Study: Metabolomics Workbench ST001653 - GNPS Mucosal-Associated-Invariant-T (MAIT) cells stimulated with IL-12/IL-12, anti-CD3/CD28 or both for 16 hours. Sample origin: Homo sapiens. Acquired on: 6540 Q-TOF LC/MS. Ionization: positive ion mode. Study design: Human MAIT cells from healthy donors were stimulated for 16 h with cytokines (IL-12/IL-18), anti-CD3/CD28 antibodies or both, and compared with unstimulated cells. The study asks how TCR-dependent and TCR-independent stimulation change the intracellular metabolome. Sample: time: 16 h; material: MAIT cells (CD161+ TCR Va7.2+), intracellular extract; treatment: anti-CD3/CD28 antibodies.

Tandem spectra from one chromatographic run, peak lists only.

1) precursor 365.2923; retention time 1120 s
strong (>30%): 126.053 241.238 307.271
medium (5-30%): 81.069 90.978 139.036 157.031 159.117 160.887 163.149 185.160 202.177 211.091 220.909 238.125 240.731 241.264 262.216 279.196 284.254 294.121 299.042 305.139 308.272 309.069 321.996 349.289
weak (<5%): 95.040 307.993 308.800

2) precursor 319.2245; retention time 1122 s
strong (>30%): 119.082 176.068 184.887 319.221
medium (5-30%): 86.000 189.088 231.853 233.065 263.157 283.850 289.208
weak (<5%): 86.025 119.130 176.129

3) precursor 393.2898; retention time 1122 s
strong (>30%): 197.201 335.303 377.351
medium (5-30%): 95.084 121.103 123.039 126.052 127.058 149.021 157.102 179.105 180.176 198.206 200.863 237.100 268.262 290.247 291.250 362.240 377.237 378.354
weak (<5%): 135.114 141.087 163.147 164.929 166.008 290.971 298.308 336.299 349.310 375.210 377.463 377.716 377.875

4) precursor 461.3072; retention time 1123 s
strong (>30%): 114.008 393.305 397.232 461.309
medium (5-30%): 84.960 127.058 149.128 191.145 201.074 241.137 259.948 301.211 336.982 357.235 385.242 401.228 404.250 405.342 429.270 435.018 443.337
weak (<5%): 114.070 184.888 290.238 332.195 336.876 393.774 395.360 397.303 433.286

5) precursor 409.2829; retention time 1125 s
strong (>30%): 80.947 142.027 409.284
medium (5-30%): 62.894 82.945 111.117 113.067 142.180 183.082 184.883 193.120 195.136 208.130 230.114 268.260 273.112 276.266 280.885 295.227 296.211 307.224 309.091 337.193 340.999 344.293 351.698 352.277 391.113
weak (<5%): 101.102 159.899 277.311 295.723 323.039 350.995 351.281 375.350

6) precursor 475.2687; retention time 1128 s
strong (>30%): 475.268
medium (5-30%): 68.993 84.908 89.058 91.052 95.084 212.901 227.149 232.142 251.089 269.008 270.965 271.277 276.937 290.147 303.872 363.168 392.132 401.255 430.253 441.487 443.255 459.273 473.342
weak (<5%): 84.919 272.939 403.243 410.002 440.258

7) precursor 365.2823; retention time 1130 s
strong (>30%): 82.943 90.977 127.056 159.118 235.130 277.096 290.206 297.091 307.268 336.147 350.338 365.277
medium (5-30%): 80.946 127.085 163.158 184.889 189.238 211.171 240.964 262.148 277.162 305.119 306.071 321.116 324.139 331.054 333.386 336.188
weak (<5%): 362.812

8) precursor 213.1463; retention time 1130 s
strong (>30%): 71.085 84.959 140.916 213.149
medium (5-30%): 70.006
weak (<5%): 84.989

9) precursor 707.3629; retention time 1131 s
strong (>30%): 707.364
medium (5-30%): 80.947 148.933 191.031 220.935 231.157 288.920 304.026 434.831 487.331 495.842 497.101 504.783 551.255 570.383 622.139 637.317 644.985 672.910
weak (<5%): 220.977 225.977 264.723 286.953 379.426 501.162 517.904 519.561 553.180

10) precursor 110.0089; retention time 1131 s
strong (>30%): 68.982 69.982 78.033 78.993
medium (5-30%): 78.050
weak (<5%): 78.081

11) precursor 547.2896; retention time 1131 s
strong (>30%): 547.285
medium (5-30%): 90.975 123.040 139.075 140.964 170.882 206.888 226.948 281.097 288.921 323.155 342.870 346.145 383.138 393.306 409.198 411.773 435.917 511.332
weak (<5%): 101.852 371.679 375.384 395.311

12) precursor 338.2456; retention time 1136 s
strong (>30%): 172.112 338.247
medium (5-30%): 80.947 90.976 171.150 184.890 236.124 277.180 277.909 283.109 296.292 307.181 307.346
weak (<5%): 171.164 172.158 199.023
